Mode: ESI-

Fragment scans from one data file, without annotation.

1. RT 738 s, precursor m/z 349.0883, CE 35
331.0775(3), 320.9452(13), 306.1610(6), 302.9347(7), 282.1038(10), 281.1004(100), 227.1286(6), 221.0931(25), 218.9514(21), 203.0826(6), 197.0428(4)

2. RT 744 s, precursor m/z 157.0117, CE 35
89.0241(100)

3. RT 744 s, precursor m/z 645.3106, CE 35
628.3018(17), 627.2986(100), 609.2882(11), 482.2334(5), 481.2297(28)

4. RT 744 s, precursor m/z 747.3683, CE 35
730.3587(22), 729.3560(100), 685.3666(4), 630.2875(4), 561.3037(7), 469.2050(9), 462.2352(6), 405.2138(5), 399.1710(5), 398.1682(48), 341.1469(6), 287.1365(4)

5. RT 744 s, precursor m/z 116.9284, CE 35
98.0242(6), 88.0399(4), 87.0447(8), 74.0245(20), 73.0291(10), 71.0500(100), 59.0135(5)

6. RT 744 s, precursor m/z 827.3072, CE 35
809.2553(5), 792.3339(30), 791.3306(100), 769.3481(8)

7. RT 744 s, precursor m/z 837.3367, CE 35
820.2148(4), 802.2877(6), 801.2838(24), 800.2790(10), 792.3339(28), 791.3305(100)

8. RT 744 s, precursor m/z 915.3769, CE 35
786.3166(28), 785.3137(100)

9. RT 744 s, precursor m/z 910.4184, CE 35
658.2672(23), 657.2643(100)

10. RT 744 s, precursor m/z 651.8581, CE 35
643.3524(5), 642.8509(9), 637.8536(14), 637.3522(64), 636.8511(100), 619.3198(3), 517.7795(6), 503.2760(6), 502.7752(9)

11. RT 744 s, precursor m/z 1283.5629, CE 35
1266.5521(40), 1265.5513(100), 1248.5389(18), 1247.5400(32), 1241.5367(6), 1223.5258(4), 1205.5195(4), 1127.4590(10), 1109.4480(7), 1006.4413(18), 1005.4393(48), 987.4305(7), 925.4494(6), 820.3353(3), 576.2497(6)

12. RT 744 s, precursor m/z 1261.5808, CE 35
1244.5718(42), 1243.5691(100), 1226.5583(20), 1225.5590(35), 1207.5472(3), 1202.5500(3), 1201.5477(6), 1105.4789(8), 1088.4702(5), 1087.4684(13), 984.4605(10), 983.4574(23), 965.4460(4), 903.4680(8)

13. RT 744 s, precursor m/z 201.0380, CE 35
183.1024(8), 158.1183(27), 130.0870(11), 89.0241(100)

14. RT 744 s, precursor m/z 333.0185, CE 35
289.9056(4), 288.9104(12), 286.9538(5), 286.0610(4), 279.0677(5), 272.9676(4), 265.0304(21), 264.9805(10), 264.0114(3), 245.0627(19), 237.9238(3), 221.0132(54), 220.9049(10), 198.0464(4), 197.0432(100), 129.0559(11), 112.9856(3)

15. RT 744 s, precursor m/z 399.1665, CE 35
382.1913(12), 382.1597(14), 381.1889(82), 381.1551(100), 355.1390(20), 354.0689(8), 352.9260(17), 340.1690(8), 330.9953(91), 330.9433(10), 330.8390(18), 319.0819(33), 286.9695(9), 281.1391(13), 263.0080(22), 239.0896(7), 223.0946(14), 205.1228(25), 175.0240(10), 157.0134(8), 153.0917(17), 152.0833(10)

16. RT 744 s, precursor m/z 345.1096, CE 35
322.0936(4), 258.1332(12), 257.1296(100), 254.8845(7)

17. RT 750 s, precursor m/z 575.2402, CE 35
567.2361(10), 566.7348(43), 566.2334(100), 557.7289(6), 557.2283(11), 554.2283(11), 553.7268(39), 553.2256(86), 545.2232(7), 544.7217(20), 544.2203(39), 535.2147(4), 531.2129(6), 482.2067(5), 460.1936(5), 185.0566(5)

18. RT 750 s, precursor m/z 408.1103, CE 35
372.1329(7), 351.1541(17), 350.1509(100), 278.9147(6), 271.9989(7)

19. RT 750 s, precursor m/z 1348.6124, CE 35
1331.6034(41), 1330.6010(100), 1313.5898(21), 1312.5906(37), 1306.5894(3), 1289.5828(3), 1288.5802(7), 1270.5728(4), 1193.5138(4), 1192.5107(11), 1175.5044(6), 1174.5005(14), 984.4602(10), 983.4575(22), 965.4462(5), 903.4677(7)

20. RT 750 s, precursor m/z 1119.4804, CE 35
1102.4700(4), 1101.4695(5), 1028.4240(31), 1027.4209(100), 1009.4109(4), 706.2807(6), 581.2328(11), 576.2490(3), 524.2126(4)

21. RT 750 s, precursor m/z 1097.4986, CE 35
1080.4893(33), 1079.4871(100), 1006.4419(13), 1005.4390(31), 987.4290(4), 576.2503(7)

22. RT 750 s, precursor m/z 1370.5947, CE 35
1353.5847(41), 1352.5830(100), 1348.6102(8), 1335.5695(17), 1334.5718(31), 1328.5697(7), 1310.5570(11), 1292.5510(4), 1215.4950(4), 1214.4923(10), 1208.5280(5), 1197.4855(3), 1196.4810(7), 1023.4523(4), 1006.4413(18), 1005.4384(45), 988.4234(3), 987.4288(8), 925.4479(6), 820.3311(4), 576.2504(4)

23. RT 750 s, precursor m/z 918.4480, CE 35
901.4302(6), 900.4359(13), 889.4385(31), 888.4356(100), 876.4249(5)

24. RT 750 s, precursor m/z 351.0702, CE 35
284.0855(10), 283.0821(100)

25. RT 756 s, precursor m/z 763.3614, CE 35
746.3531(5), 745.3492(43), 720.3364(21), 719.3334(100), 701.3237(16), 605.3101(17), 604.3071(75), 587.2818(5), 532.2214(9), 531.2180(67), 513.2071(5), 416.1908(5)

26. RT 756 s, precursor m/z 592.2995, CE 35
575.2906(18), 574.2873(100), 563.2903(14), 562.2873(65), 545.2804(5), 544.2768(23), 409.2086(5), 398.2116(3), 397.2088(36), 363.1382(8), 362.1353(65), 358.1982(6), 333.1282(5), 332.1249(43), 251.1035(9), 229.1553(7), 185.0563(4)

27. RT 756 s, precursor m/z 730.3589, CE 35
722.3538(17), 721.8528(65), 721.3513(100), 712.8465(3), 712.3483(4), 708.8441(9), 708.3438(11), 700.3414(7), 699.8398(19), 699.3381(21), 697.3252(7), 696.3199(18), 652.2938(5)

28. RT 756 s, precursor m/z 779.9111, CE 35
758.8988(25), 758.3975(75), 757.8962(100), 743.3931(3), 742.8907(4)

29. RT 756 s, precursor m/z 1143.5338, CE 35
1126.5229(21), 1125.5201(100), 1107.5088(5), 1095.5087(3), 883.3937(4), 785.3939(9), 741.3678(8), 711.3572(7)

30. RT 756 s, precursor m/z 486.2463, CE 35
469.2382(5), 468.2349(27), 359.2017(12), 358.1984(100), 340.1880(12)
